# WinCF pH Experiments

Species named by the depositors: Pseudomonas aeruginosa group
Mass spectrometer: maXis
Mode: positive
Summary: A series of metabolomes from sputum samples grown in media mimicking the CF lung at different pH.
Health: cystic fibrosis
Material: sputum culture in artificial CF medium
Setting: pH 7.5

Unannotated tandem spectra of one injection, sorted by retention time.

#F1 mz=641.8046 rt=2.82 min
strong (>30%): 557.2556 556.7504 471.7191
medium (5-30%): 590.7782 590.2755 589.2524 557.7527 555.2567 500.2307 490.7532 311.6943 276.1294 227.0909 171.0789 145.0507 143.1164 112.0557 86.0951

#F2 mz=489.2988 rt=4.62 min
strong (>30%): 489.2971 487.4780 413.2603 368.2424 355.9984 355.1662 349.0194 313.1911 286.0872 278.2771 251.0601 240.9004 234.9763 217.1023 149.1273 128.0802 126.9287 98.1269

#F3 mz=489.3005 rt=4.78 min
strong (>30%): 489.3020 470.2849 415.2813 413.2678 395.2544 377.4236 367.9986 337.2591 336.1539 331.2084 328.1190 301.0792 296.2048 294.2068 254.0075 136.0682 121.0875 112.9244

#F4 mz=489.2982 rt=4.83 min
strong (>30%): 489.2955 417.3818 414.2737 413.2643 329.0158 294.0360 280.0972 247.0884 236.1693 235.0800 224.9720 201.9102 201.1032 201.0355 149.0932 144.9190 143.0846 120.0833

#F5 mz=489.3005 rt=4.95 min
strong (>30%): 489.3031 487.1487 470.2884 453.2490 413.2606 404.1239 369.2156 356.2721 314.9630 311.3223 297.1494 290.1292 279.1531 196.1446 189.1180 172.0456 147.1096
medium (5-30%): 327.0860

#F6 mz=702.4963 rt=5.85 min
strong (>30%): 289.2918 288.2878
medium (5-30%): 643.2635 438.1949 437.1921 421.1755 410.9258 387.9965 380.8759 288.2557 286.2792 269.2656 255.0856 200.1291 186.9728 184.0765 133.0796 106.0856

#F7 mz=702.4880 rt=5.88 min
strong (>30%): 288.2886
medium (5-30%): 682.3740 551.1290 437.2569 437.1942 401.1131 290.1804 289.2924 289.2534 288.3480 288.2537 268.2654 243.0434 227.1990 223.0622 169.1303 158.9628 126.0570

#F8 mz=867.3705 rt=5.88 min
strong (>30%): 453.1664
medium (5-30%): 754.2578 596.2365 570.0340 492.9182 474.7560 453.1206 446.3568 440.4216 437.1938 437.1280 426.0691 415.2288 401.8978 339.2480 310.1594 262.1794 209.1199

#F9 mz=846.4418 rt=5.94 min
strong (>30%): 437.1942 415.2105 281.1366 119.0831
medium (5-30%): 723.2839 662.6127 439.1956 417.2224 416.2149 370.7337 282.1503 190.2104 184.0699 146.0844 143.9873 135.0821 120.0884 118.1071

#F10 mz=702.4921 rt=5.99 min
strong (>30%): 288.2903
medium (5-30%): 492.3350 437.1893 381.2093 373.0872 357.1505 289.2954 286.2761 203.0246 184.0741 136.0680 135.0843
weak (<5%): 465.2187 438.2626 286.1106 279.2594 211.0037 53.0717

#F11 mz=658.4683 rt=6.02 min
strong (>30%): 244.2635
medium (5-30%): 473.2188 463.9161 444.1536 438.1991 437.1903 426.2899 413.1244 400.2410 367.1749 359.2140 312.7337 257.9954 245.2689 228.1374 164.9195 133.0840 79.0501

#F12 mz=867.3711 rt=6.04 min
strong (>30%): 453.1671
medium (5-30%): 625.5347 533.9234 457.1931 455.1658 454.1693 452.2701 437.1924 385.0612 368.8069 343.1321 337.1966 314.1943 243.1329 204.0824 153.0561 140.0656 125.0233

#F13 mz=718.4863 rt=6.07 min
strong (>30%): 437.1912 304.2847
medium (5-30%): 481.0211 466.7633 438.2027 435.7775 357.2030 306.2399 305.2859 302.2596 296.8991 282.2752 272.1270 256.2582 241.2118 186.0795 184.0714 133.0680

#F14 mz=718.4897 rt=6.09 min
strong (>30%): 438.1935 437.1909 304.2849
medium (5-30%): 575.2039 501.3296 473.0592 439.2019 408.3228 318.8343 306.2940 305.2870 302.2691 202.9822 184.0734 164.9272 133.0842 118.0873 104.1049

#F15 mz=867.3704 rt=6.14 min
strong (>30%): 453.1672
medium (5-30%): 455.1669 454.1748 437.1921
weak (<5%): 606.5702 456.2052 456.1740 453.2663 453.2569 453.0733 452.9421 450.8022 447.1126 438.1938 423.2176 407.3553 300.1897 163.0435

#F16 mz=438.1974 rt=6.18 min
strong (>30%): 438.1977 303.1194
medium (5-30%): 393.9356 369.2862 329.2470 304.0469 298.8759 251.0383 183.1816 175.0836 164.9070 159.0801 152.8228 140.9859 124.0895 110.0928 107.0996 107.0811

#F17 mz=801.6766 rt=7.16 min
strong (>30%): 184.0728
medium (5-30%): 620.6083 604.5990 602.5902 590.5801 535.3073 530.5258 504.3045 421.2277 320.9212 271.1607 264.2692 253.2634 227.2077 185.0786 184.1093 166.0883 124.9989

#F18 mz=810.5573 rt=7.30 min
strong (>30%): 184.0720
medium (5-30%): 752.5539 511.3753 487.2844 465.2314 443.1950 415.1956 341.2968 321.2593 291.2278 247.2035 235.1287 221.1441 204.0852 195.1158 185.1695 175.0968 138.0507

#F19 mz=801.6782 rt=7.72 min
strong (>30%): 184.0734
medium (5-30%): 620.6008 264.2693 185.0784
weak (<5%): 661.1329 602.5911 591.5965 590.5851 431.3496 265.2719 252.2693 247.2388 211.2091 146.9796 142.9469 123.1171 83.0859 83.0026

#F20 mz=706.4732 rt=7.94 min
strong (>30%): 291.2327 185.0732 184.0719
medium (5-30%): 706.4722 565.5427 564.5375 399.2479 380.1780 373.2719 349.2726 349.2275 322.2385 309.1937 255.2223 248.2129 247.2002 221.1395 164.0834

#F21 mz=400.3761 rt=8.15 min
strong (>30%): 311.2963
medium (5-30%): 374.7940 355.2560 313.2930 312.2976 296.2970 295.2029 264.2706 215.1851 207.1752 184.0740 180.9552 165.0932 164.1062 151.1171 149.1297 118.0811 98.9899

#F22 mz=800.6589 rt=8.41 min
strong (>30%): 184.0733
medium (5-30%): 783.6523 782.6445 620.5937 604.5964 603.5928 602.5890 265.2736 264.2698 185.0759
weak (<5%): 683.4785 662.6434 661.6170 622.6003 591.5901 282.2763 252.2668 208.9273

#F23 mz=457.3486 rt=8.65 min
strong (>30%): 457.3485
medium (5-30%): 455.4902 455.0618 454.4938 432.7949 405.3234 395.1866 345.3227 240.2711 233.1485 226.2505 180.1458 174.1482 153.0129 119.0594 118.0854 95.0839 93.0719

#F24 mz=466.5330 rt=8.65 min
strong (>30%): 466.5354
medium (5-30%): 435.2175 426.2980 419.2721 405.3274 373.3405 361.3059 242.2967 188.7954 184.0763 176.1528 175.9972 169.1222 147.1167 140.0693 131.0511 119.0854 113.0848

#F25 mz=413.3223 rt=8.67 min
strong (>30%): 413.3247
medium (5-30%): 368.2001 365.1094 352.3205 264.2461 227.1386 189.0335 185.0775 184.0725 177.1621 133.0988 121.0982 109.1030 108.9547 107.0870 96.0915 95.0829 86.0940

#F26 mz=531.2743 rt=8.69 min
strong (>30%): 119.0848
medium (5-30%): 344.2267 319.2567 305.2009 263.1296 261.1855 239.0896 233.0728 194.0761 135.1259 133.0631 129.0516 125.0700 125.0033 120.0872 95.0839 91.0503 83.0478

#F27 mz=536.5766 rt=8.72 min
strong (>30%): 536.5753 398.3697 264.2686
medium (5-30%): 397.3690 315.1965 282.2784 265.2740 237.1363 237.0718 183.0876 172.1659 165.1676 140.0669 133.1027 130.1630 125.0014 109.1023 109.0380

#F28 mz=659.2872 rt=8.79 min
strong (>30%): 659.2872
medium (5-30%): 640.3097 639.3129 638.3215 584.2515 583.2434 582.2440 520.5087 502.4929 280.2690 264.2708 240.0713
weak (<5%): 637.3054 502.4299 335.2325 239.0499 147.1154 109.1064

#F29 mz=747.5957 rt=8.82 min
strong (>30%): 184.0730
medium (5-30%): 747.6006 607.5616 606.5515 605.5505 603.5328 186.0775 185.0764
weak (<5%): 577.5260 419.3132 267.2671 264.2660 205.0843 204.0880 166.0652 135.1129 121.1053 104.1049

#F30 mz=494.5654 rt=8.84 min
strong (>30%): 494.5659
medium (5-30%): 424.3553 239.1636 205.1176
weak (<5%): 462.3041 435.3965 432.3409 317.2039 298.2747 254.2932 254.1913 181.0570 140.0903 135.1215 132.0886 115.1128 87.9998 75.0650

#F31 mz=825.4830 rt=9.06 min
strong (>30%): 184.0725
medium (5-30%): 825.4805 823.6477 823.5508 822.6447 770.4853 769.4772 648.4631 645.4860 641.5015 321.2412 306.9818 305.9831 303.9850 284.0064 204.0819 185.0790 162.9586

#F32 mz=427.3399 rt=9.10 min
strong (>30%): 427.3396
medium (5-30%): 409.4279 379.2713 368.3911 324.3247 273.1019 240.2682 228.1735 226.2501 219.2044 200.0193 181.0488 179.1388 178.8781 167.1402 135.1144 124.0805 123.1136

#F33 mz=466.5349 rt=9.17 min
strong (>30%): 466.5349
weak (<5%): 420.2057 401.8102 353.2849 297.2767 279.2898 242.2809 205.0523 184.0717 179.1018 169.0166 141.1063 137.0392 121.0679 113.0959 109.0961 107.0852 106.0633

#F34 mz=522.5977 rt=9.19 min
strong (>30%): 522.5972
weak (<5%): 520.6099 479.7935 475.3279 429.4115 378.4323 355.2978 301.1690 293.3211 286.3095 276.6980 273.1680 269.7651 246.9545 156.0912 122.0981 100.0702 85.0984

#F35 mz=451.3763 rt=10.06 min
strong (>30%): 451.3828 449.3549 449.3122 394.4167 292.2935 282.3239 254.2844 230.2515 226.2489 214.2560 210.0902 184.1081 167.1120 149.1321 140.1443 124.0910 123.1152 93.0797

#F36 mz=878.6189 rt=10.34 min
strong (>30%): 698.5568 536.5003 518.4890 264.2706 184.0754
medium (5-30%): 861.6115 860.6185 538.5213 537.5051 522.5980 506.4859 310.3090 283.9996 268.0053 265.2699 252.2669 130.1015 123.1192

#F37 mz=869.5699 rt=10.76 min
strong (>30%): 207.1243
medium (5-30%): 209.1347 209.1069 208.1118 207.1560 205.1001 204.1234 203.0938 166.0946 165.1124 150.0696 124.0872
weak (<5%): 343.2207 231.1649 206.1348 189.1263 149.0741 141.9267

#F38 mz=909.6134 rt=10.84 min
strong (>30%): 247.1657 124.0869
medium (5-30%): 664.4586 663.4567 305.9817 284.0046 251.1590 249.1379 248.1700 248.1096 245.0999 243.1176 226.8633 207.1523 207.1261 204.0570 197.1231 192.0791

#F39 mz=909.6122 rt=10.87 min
strong (>30%): 248.1701 247.1670 124.0861
medium (5-30%): 685.4407 305.9749 251.1344 250.1248 249.1580 245.1752 245.1450 245.1019 207.1221 189.1112 178.0949 148.0878 125.0869 113.0596 72.0712

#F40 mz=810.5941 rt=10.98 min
strong (>30%): 184.0736
medium (5-30%): 810.6008 808.7130 808.5837 751.5243 264.2662 185.0762 152.1216 151.1252 150.1051 149.0812 146.9831 146.0988 144.1131
weak (<5%): 625.5103 579.5299 478.3486 124.0894

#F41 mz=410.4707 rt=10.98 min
strong (>30%): 410.4734
medium (5-30%): 297.2250 288.2027 271.2033 264.2690 242.2819 240.2653 238.2483 228.2337 197.1873 184.0721 182.0962 167.1018 139.0781 127.0654 125.1346 123.1148 106.9761

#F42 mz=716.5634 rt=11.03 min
strong (>30%): 577.5171 184.0719
medium (5-30%): 712.4297 699.5548 698.5586 578.5200 576.5029 575.5049 537.4969 536.5150 519.4987 436.2676 346.2137 343.2648 308.2959 264.2714 185.0777 149.0205

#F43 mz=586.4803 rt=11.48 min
strong (>30%): 586.4822 308.2920
medium (5-30%): 584.6039 583.5924 532.4277 325.3737 325.3193 315.1714 311.2955 307.3131 297.1256 290.1667 281.2463 252.2427 125.0723 120.0768 101.0589 86.1080

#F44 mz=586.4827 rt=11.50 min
strong (>30%): 586.4763 308.2957
medium (5-30%): 584.6107 584.5649 570.4451 543.4517 541.4944 527.4445 467.4384 412.2809 343.2908 311.3015 307.3128 283.1764 254.2609 222.1427 213.0880 148.0829

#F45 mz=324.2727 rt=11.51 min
strong (>30%): 324.2710 112.0184
medium (5-30%): 282.3174 280.1872 265.2102 252.1228 249.2179 195.0022 193.1607 186.2289 185.2130 182.1633 178.1267 166.1165 163.0411 159.0821 107.0872 99.0131

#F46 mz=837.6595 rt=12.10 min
strong (>30%): 837.6608 184.0724
medium (5-30%): 835.7788 835.5980 833.5982 662.6489 644.6298 611.5930 537.4657 498.3513 457.1971 363.3755 326.2881 227.1984 185.0731 178.1237 150.1047 124.9988

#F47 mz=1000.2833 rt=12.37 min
strong (>30%): 431.0837 429.0882 372.0966 371.1003 356.0676 355.0679
medium (5-30%): 519.1732 448.1087 447.1124 445.1200 430.0891 374.1051 373.0952 359.0266 356.9631 299.0581 297.0810 281.0544

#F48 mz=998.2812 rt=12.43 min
strong (>30%): 445.1191 430.0920 429.0879 371.0999 355.0689
medium (5-30%): 519.1326 505.1065 504.1050 432.0774 431.0813 416.0378 373.0891 372.0989 360.0294 299.0685 297.0795 281.0504 223.0662

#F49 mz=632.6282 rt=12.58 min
strong (>30%): 264.2676 125.0785
medium (5-30%): 630.6035 630.5521 629.4269 536.5784 495.2445 399.3655 379.1850 365.3023 351.2574 350.3117 293.2653 284.3071 266.2781 265.2654 252.2620 193.1600

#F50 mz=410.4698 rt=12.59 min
strong (>30%): 410.4697
medium (5-30%): 408.3573 347.3230 317.2414 299.3523 265.2641 249.2608 208.7913 207.1287 198.0947 184.0750 179.0757 177.1642 149.0257 130.1600 123.0901 115.0739 93.0661

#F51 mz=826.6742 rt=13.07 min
strong (>30%): 184.0730
medium (5-30%): 826.6661 824.6405 823.6603 822.6554 808.6797 766.5747 764.5889 689.6412 647.6102 642.5619 628.5956 467.5148 383.3582 315.2696 282.2780 264.2682 113.0277

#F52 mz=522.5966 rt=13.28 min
strong (>30%): 522.5985
weak (<5%): 520.5753 475.1580 445.8228 393.3828 368.1201 349.2902 287.1875 277.1936 271.3209 267.0616 255.0822 250.1505 228.9878 184.0714 183.1329 178.1185 128.1453

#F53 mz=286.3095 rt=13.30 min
strong (>30%): 165.1160 148.0892 124.0857 83.0593
medium (5-30%): 232.8844 213.8776 201.1170 192.8814 190.1004 182.0744 181.0700 149.0833 137.0947 107.0580 106.0630 84.0415 81.0312 61.0414

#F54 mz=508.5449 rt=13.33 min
strong (>30%): 508.5468
medium (5-30%): 506.3265 487.7850 462.1796 413.3871 398.0410 396.1317 290.1292 285.2957 284.3396 257.2712 256.2642 252.0973 245.0709 215.9322 186.0741 184.0768 178.1000
